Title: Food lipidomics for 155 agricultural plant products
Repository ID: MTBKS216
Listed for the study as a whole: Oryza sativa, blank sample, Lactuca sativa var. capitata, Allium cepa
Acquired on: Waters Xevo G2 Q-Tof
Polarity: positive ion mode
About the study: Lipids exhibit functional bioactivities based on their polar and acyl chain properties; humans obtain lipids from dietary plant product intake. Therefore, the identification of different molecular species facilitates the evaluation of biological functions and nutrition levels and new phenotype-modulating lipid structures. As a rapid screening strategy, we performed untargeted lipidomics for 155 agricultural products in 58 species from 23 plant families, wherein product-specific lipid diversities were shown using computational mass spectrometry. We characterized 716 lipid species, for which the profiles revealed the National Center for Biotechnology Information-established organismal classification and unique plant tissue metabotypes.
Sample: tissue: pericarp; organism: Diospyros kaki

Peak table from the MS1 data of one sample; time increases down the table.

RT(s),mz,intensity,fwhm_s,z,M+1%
297,188.954,5.6e2,3,-,-
297,170.129,6.9e2,15,-,-
297,714.505,6.5e2,9,-,-
297,700.589,3.6e2,3,-,-
297,455.362,3.3e2,5,-,-
298,569.443,5.3e2,3,-,-
298,301.218,4.0e2,7,-,-
298,627.579,7.3e2,2,-,-
298,783.585,3.6e2,3,-,-
298,553.426,4.5e2,3,-,-
298,468.467,4.2e2,5,-,-
298,717.514,4.2e2,2,-,-
299,757.567,4.4e2,3,-,-
300,688.486,5.4e2,7,-,-
300,842.578,4.7e2,1,-,-
300,481.484,4.5e2,2,-,-
300,171.153,3.6e2,2,-,-
300,147.931,9.8e2,9,-,-
300,149.021,6.3e2,10,-,-
300,616.482,5.0e2,2,-,-
300,169.133,6.9e2,14,-,-
300,680.577,6.8e2,1,-,-
300,772.572,5.8e2,1,-,-
300,667.557,4.1e2,2,-,-
300,610.479,4.0e2,1,-,-
300,279.161,3.2e2,2,-,-
300,651.580,8.6e2,2,-,-
300,690.502,4.7e2,2,-,-
300,790.614,4.6e2,2,-,-
300,762.593,4.0e2,6,-,-
301,593.517,9.3e2,6,1,41
301,171.148,7.7e2,3,-,-
301,190.954,6.6e2,3,-,-
301,605.522,3.3e2,4,-,-
301,785.585,9.5e2,5,-,-
301,183.148,4.4e2,5,-,-
301,775.596,4.3e2,4,-,-
301,427.372,4.2e2,4,-,-
302,1016.710,7.9e2,5,1,63
302,761.589,7.8e2,6,-,-
302,651.570,3.5e2,4,-,-
303,759.518,6.2e2,6,1,77
303,639.575,4.9e2,8,-,-
304,552.427,6.7e2,3,-,-
304,1021.685,6.2e2,5,1,49
304,553.441,6.1e2,4,-,-
304,842.590,4.0e2,5,-,-
304,691.498,4.0e2,6,-,-
305,337.275,9.6e2,5,-,-
305,772.584,6.9e2,5,-,-
305,685.433,5.3e2,3,-,-
305,854.661,4.7e2,5,-,-
306,732.551,6.4e2,4,-,-
306,688.510,4.8e2,3,-,-
306,147.925,3.5e2,6,-,-
306,599.512,3.8e2,5,-,-
306,689.506,3.5e2,6,-,-
307,337.270,7.0e2,3,-,-
307,188.955,6.4e2,6,-,-
308,601.521,1.0e3,3,1,49
308,650.564,8.3e2,3,1,67
308,552.418,7.6e2,3,-,-
308,679.610,7.0e2,4,-,-
308,826.629,4.6e2,2,-,-
308,407.363,3.6e2,4,-,-
308,575.492,7.6e2,3,1,27
308,650.578,7.4e2,4,-,-
308,657.486,6.5e2,1,-,-
308,732.561,5.2e2,2,-,-
308,664.604,4.9e2,2,-,-
308,762.586,4.5e2,3,-,-
309,624.631,8.3e2,4,-,-
309,339.285,7.4e2,2,-,-
309,612.504,3.9e2,3,-,-
309,603.518,3.4e2,2,-,-
309,551.436,3.3e2,4,-,-
309,665.596,3.7e2,3,-,-
309,815.625,3.4e2,2,-,-
310,814.634,1.1e3,4,-,-
310,677.581,6.0e2,3,-,-
310,664.584,5.8e2,3,-,-
310,680.602,5.5e2,6,-,-
310,826.614,4.3e2,3,-,-
310,603.484,4.0e2,2,-,-
310,279.156,3.9e2,2,-,-
310,664.475,6.5e2,1,-,-
310,679.564,6.4e2,2,-,-
310,697.480,3.6e2,3,-,-
310,567.571,9.7e2,4,-,-
310,188.958,8.2e2,24,-,-
310,624.641,8.2e2,2,-,-
310,339.289,4.1e2,3,-,-
310,812.601,3.9e2,2,-,-
310,183.147,3.8e2,2,-,-
310,810.590,3.3e2,2,-,-
310,619.537,5.7e2,1,-,-
310,171.146,5.0e2,3,-,-
310,129.103,4.1e2,6,-,-
311,149.929,9.7e2,3,-,-
311,569.435,9.5e2,5,-,-
